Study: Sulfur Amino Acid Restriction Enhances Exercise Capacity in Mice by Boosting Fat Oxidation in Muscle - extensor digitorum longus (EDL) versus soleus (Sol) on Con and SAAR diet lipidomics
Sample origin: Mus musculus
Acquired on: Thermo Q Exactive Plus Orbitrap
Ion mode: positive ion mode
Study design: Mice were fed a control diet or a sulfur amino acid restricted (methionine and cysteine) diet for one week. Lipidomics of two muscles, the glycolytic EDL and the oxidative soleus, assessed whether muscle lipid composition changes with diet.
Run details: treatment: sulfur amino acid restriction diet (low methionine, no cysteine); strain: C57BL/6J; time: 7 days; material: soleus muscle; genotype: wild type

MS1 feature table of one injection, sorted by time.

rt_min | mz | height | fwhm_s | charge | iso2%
19.39 | 620.518 | 2.8e5 | 14 | - | -
19.42 | 853.727 | 1.4e6 | 10 | 1 | 39
19.42 | 912.802 | 1.3e6 | 8 | 1 | -
19.42 | 871.565 | 9.3e5 | 8 | - | -
19.42 | 577.518 | 4.6e5 | 11 | - | -
19.42 | 637.623 | 4.2e5 | 144 | - | -
19.42 | 891.683 | 3.5e5 | 7 | - | -
19.42 | 761.695 | 3.3e5 | 21 | - | -
19.42 | 743.676 | 2.7e5 | 14 | - | -
19.42 | 653.674 | 2.4e5 | 13 | - | -
19.42 | 775.737 | 2.1e5 | 50 | - | -
19.44 | 686.607 | 1.7e6 | 10 | 1 | -
19.44 | 521.455 | 1.6e6 | 11 | 1 | -
19.44 | 731.684 | 5.3e5 | 99 | - | -
19.44 | 691.013 | 3.7e5 | 11 | - | -
19.44 | 718.644 | 3.4e5 | 127 | - | -
19.44 | 964.909 | 2.8e5 | 21 | - | -
19.44 | 590.425 | 2.3e5 | 27 | - | -
19.46 | 597.486 | 5.0e5 | 11 | 1 | -
19.46 | 703.652 | 4.0e5 | 226 | - | -
19.46 | 776.822 | 3.1e5 | 22 | - | -
19.46 | 732.660 | 2.3e5 | 21 | - | -
19.46 | 551.493 | 2.2e5 | 11 | - | -
19.49 | 961.793 | 1.3e6 | 8 | 1 | -
19.49 | 862.785 | 9.7e5 | 11 | 1 | -
19.49 | 879.742 | 9.7e5 | 8 | 1 | -
19.49 | 892.796 | 9.4e5 | 8 | 1 | -
19.49 | 895.917 | 8.5e5 | 7 | - | -
19.49 | 825.691 | 7.9e5 | 10 | 1 | -
19.49 | 819.984 | 6.6e5 | 13 | - | -
19.49 | 862.766 | 6.0e5 | 10 | - | -
19.49 | 730.652 | 4.4e5 | 15 | - | -
19.49 | 770.760 | 3.8e5 | 20 | - | -
19.49 | 948.821 | 3.7e5 | 10 | - | -
19.49 | 990.844 | 3.3e5 | 8 | - | -
19.49 | 754.765 | 2.5e5 | 29 | - | -
19.49 | 488.321 | 2.2e5 | 21 | - | -
19.51 | 901.721 | 1.5e6 | 11 | 1 | 24
19.51 | 523.471 | 9.4e5 | 15 | 1 | -
19.51 | 821.487 | 7.8e5 | 10 | 1 | -
19.51 | 968.824 | 7.4e5 | 21 | 1 | -
19.51 | 803.710 | 5.5e5 | 8 | 1 | -
19.51 | 934.803 | 5.0e5 | 8 | - | -
19.51 | 666.599 | 4.1e5 | 17 | - | -
19.51 | 535.883 | 3.6e5 | 14 | - | -
19.51 | 975.809 | 2.7e5 | 6 | - | -
19.51 | 634.451 | 2.7e5 | 18 | - | -
19.51 | 512.415 | 2.6e5 | 13 | - | -
19.53 | 782.721 | 1.3e6 | 11 | 1 | -
19.53 | 760.691 | 6.1e5 | 95 | - | -
19.53 | 898.630 | 6.1e5 | 8 | - | -
19.53 | 633.530 | 4.2e5 | 14 | - | -
19.53 | 949.823 | 3.7e5 | 8 | - | -
19.53 | 638.626 | 2.6e5 | 24 | - | -
19.56 | 908.769 | 1.2e6 | 13 | - | -
19.58 | 847.535 | 1.6e6 | 10 | 1 | -
19.58 | 888.800 | 1.5e6 | 10 | 1 | -
19.58 | 918.810 | 1.3e6 | 10 | 1 | -
19.58 | 845.960 | 1.1e6 | 11 | 1 | -
19.58 | 748.683 | 3.0e5 | 20 | - | -
19.58 | 903.781 | 2.7e5 | 7 | - | -
19.60 | 851.707 | 1.6e6 | 10 | 1 | 22
19.60 | 829.728 | 1.0e6 | 10 | - | -
19.60 | 960.817 | 7.6e5 | 10 | 1 | -
19.60 | 974.837 | 5.6e5 | 17 | - | -
19.60 | 970.781 | 5.5e5 | 13 | 1 | -
19.60 | 957.827 | 3.8e5 | 6 | - | -
19.60 | 538.591 | 3.0e5 | 7 | - | -
19.60 | 337.273 | 2.6e5 | 20 | - | -
19.60 | 780.595 | 2.4e5 | 24 | - | -
19.63 | 845.971 | 1.6e6 | 8 | - | -
19.63 | 934.785 | 9.2e5 | 10 | - | -
19.63 | 699.602 | 6.6e5 | 25 | - | -
19.63 | 893.582 | 4.4e5 | 10 | - | -
19.65 | 258.278 | 5.2e5 | 10 | - | -
19.65 | 735.641 | 3.4e5 | 7 | - | -
19.65 | 817.757 | 3.3e5 | 38 | - | -
19.65 | 597.450 | 2.5e5 | 15 | - | -
19.67 | 944.826 | 1.4e6 | 13 | 1 | 31
19.67 | 982.842 | 6.4e5 | 6 | - | -
19.70 | 873.587 | 1.6e6 | 14 | 1 | 22
19.70 | 855.742 | 1.6e6 | 10 | 1 | 25
19.70 | 910.782 | 1.3e6 | 18 | - | -
19.70 | 914.796 | 8.2e5 | 8 | - | -
19.70 | 986.837 | 6.4e5 | 8 | - | -
19.72 | 873.599 | 1.7e6 | 11 | - | -
19.72 | 871.938 | 1.0e6 | 14 | - | -
19.72 | 996.857 | 4.0e5 | 8 | - | -
19.72 | 672.591 | 3.6e5 | 7 | - | -
19.74 | 520.347 | 2.8e5 | 6 | - | -
19.74 | 526.431 | 2.8e5 | 8 | - | -
19.74 | 837.718 | 2.7e5 | 6 | - | -
19.77 | 880.830 | 1.7e6 | 10 | 1 | 24
19.77 | 970.840 | 9.3e5 | 18 | 1 | -
19.77 | 263.236 | 4.1e5 | 18 | - | -
19.77 | 703.651 | 3.1e5 | 22 | - | -
19.77 | 603.524 | 3.1e5 | 10 | - | -
19.79 | 897.928 | 1.4e6 | 10 | - | -
19.79 | 852.801 | 5.7e5 | 6 | - | -
19.79 | 954.810 | 4.2e5 | 10 | - | -
19.81 | 903.738 | 1.6e6 | 10 | 1 | 17
19.81 | 899.645 | 1.4e6 | 13 | 1 | -
19.81 | 881.757 | 1.4e6 | 8 | 1 | -
19.81 | 963.810 | 1.4e6 | 10 | 1 | 26
19.81 | 940.808 | 6.9e5 | 7 | - | -
19.84 | 523.471 | 9.3e5 | 11 | 1 | -
19.84 | 823.002 | 3.3e5 | 7 | - | -
19.84 | 936.821 | 2.9e5 | 6 | - | -
19.84 | 895.816 | 2.4e5 | 6 | - | -
19.86 | 827.708 | 5.5e5 | 7 | 1 | -
19.86 | 865.804 | 4.0e5 | 7 | - | -
19.86 | 512.300 | 3.9e5 | 15 | - | -
19.86 | 864.781 | 3.3e5 | 6 | - | -
19.88 | 958.841 | 5.3e5 | 6 | - | -
19.88 | 797.686 | 4.0e5 | 8 | - | -
19.90 | 890.817 | 1.6e6 | 8 | 1 | -
19.90 | 847.984 | 1.4e6 | 11 | 1 | -
19.90 | 920.826 | 1.3e6 | 10 | 1 | -
19.90 | 936.799 | 6.3e5 | 10 | - | -
19.90 | 994.878 | 4.4e5 | 7 | 1 | -
19.90 | 976.851 | 3.8e5 | 7 | 1 | -
19.90 | 992.861 | 3.6e5 | 6 | - | -
19.90 | 684.659 | 2.7e5 | 10 | - | -
19.90 | 513.303 | 2.7e5 | 10 | - | -
19.93 | 778.589 | 1.7e6 | 35 | 1 | -
19.93 | 849.562 | 1.6e6 | 8 | 1 | -
19.93 | 853.723 | 1.4e6 | 10 | 1 | 17
19.93 | 974.815 | 1.0e6 | 8 | 1 | -
19.93 | 847.970 | 1.0e6 | 7 | - | -
19.93 | 831.743 | 8.1e5 | 10 | - | -
19.93 | 781.571 | 7.1e5 | 8 | - | -
19.93 | 962.836 | 7.1e5 | 10 | 1 | -
19.93 | 665.460 | 6.5e5 | 8 | - | -
19.93 | 928.812 | 5.4e5 | 7 | - | -
19.93 | 681.482 | 4.8e5 | 7 | - | -
19.93 | 737.544 | 4.4e5 | 7 | - | -
19.93 | 666.598 | 4.1e5 | 27 | - | -
19.93 | 805.747 | 2.8e5 | 13 | - | -
19.93 | 638.626 | 2.7e5 | 10 | - | -
19.95 | 816.718 | 2.6e5 | 21 | - | -
19.95 | 663.639 | 2.3e5 | 10 | - | -
19.95 | 590.425 | 2.2e5 | 33 | - | -
19.97 | 946.841 | 1.2e6 | 14 | 1 | -
19.97 | 857.758 | 1.1e6 | 14 | 1 | -
19.97 | 916.810 | 7.1e5 | 10 | 1 | -
19.97 | 964.907 | 3.4e5 | 8 | - | -
19.97 | 313.273 | 2.9e5 | 10 | - | -
20.00 | 579.525 | 2.9e5 | 13 | - | -
20.00 | 780.595 | 2.2e5 | 14 | - | -
20.02 | 515.423 | 3.7e5 | 11 | - | -
20.02 | 529.439 | 3.0e5 | 8 | - | -
20.02 | 718.644 | 2.9e5 | 6 | - | -
20.02 | 839.733 | 2.8e5 | 6 | - | -
20.02 | 874.493 | 2.8e5 | 6 | - | -
20.02 | 931.813 | 2.7e5 | 8 | - | -
20.04 | 873.952 | 1.2e6 | 14 | - | -
20.04 | 988.853 | 6.8e5 | 8 | 1 | -
20.04 | 603.523 | 4.8e5 | 7 | - | -
20.04 | 319.262 | 2.7e5 | 7 | - | -
20.04 | 875.082 | 2.6e5 | 7 | - | -
20.09 | 840.749 | 2.0e5 | 10 | - | -
20.11 | 899.950 | 1.2e6 | 7 | - | -
20.11 | 968.881 | 4.1e5 | 15 | - | -
20.11 | 780.755 | 2.5e5 | 8 | - | -
20.11 | 337.272 | 2.5e5 | 14 | - | -
20.14 | 905.755 | 1.6e6 | 14 | 1 | -
20.14 | 899.931 | 1.5e6 | 11 | - | -
20.14 | 972.857 | 1.0e6 | 22 | 1 | -
20.14 | 979.843 | 6.0e5 | 10 | - | -
20.16 | 883.773 | 1.5e6 | 10 | 1 | -
20.16 | 902.664 | 1.1e6 | 11 | - | -
20.16 | 943.849 | 8.3e5 | 11 | - | -
20.16 | 956.825 | 6.8e5 | 10 | - | -
20.16 | 566.622 | 3.7e5 | 6 | - | -
20.16 | 806.758 | 3.3e5 | 8 | - | -
20.16 | 781.459 | 3.2e5 | 7 | - | -
20.16 | 563.502 | 2.9e5 | 10 | - | -
20.16 | 763.669 | 2.7e5 | 10 | - | -
20.16 | 641.301 | 2.6e5 | 6 | - | -
20.16 | 316.284 | 2.4e5 | 13 | - | -
20.18 | 996.894 | 1.2e6 | 8 | 1 | -
20.18 | 359.203 | 2.8e5 | 10 | - | -
20.18 | 599.503 | 2.6e5 | 10 | - | -
20.21 | 866.815 | 5.6e5 | 6 | - | -
20.21 | 829.724 | 4.2e5 | 7 | - | -
20.23 | 976.829 | 1.5e6 | 10 | 1 | 22
20.23 | 938.817 | 7.1e5 | 10 | - | -
20.23 | 832.773 | 5.5e5 | 10 | - | -
20.23 | 589.517 | 3.8e5 | 8 | - | -
20.23 | 686.654 | 3.6e5 | 13 | - | -
20.23 | 482.404 | 2.6e5 | 22 | - | -
20.23 | 549.595 | 2.4e5 | 11 | - | -
20.25 | 892.832 | 1.6e6 | 8 | 1 | -
20.25 | 851.575 | 1.5e6 | 10 | 1 | 17
20.25 | 855.738 | 1.3e6 | 10 | 1 | -
20.25 | 922.842 | 1.0e6 | 10 | 1 | -
20.25 | 833.757 | 6.0e5 | 7 | - | -
20.25 | 850.006 | 5.7e5 | 7 | - | -
20.25 | 907.812 | 3.6e5 | 7 | - | -
20.28 | 849.988 | 1.3e6 | 7 | - | -
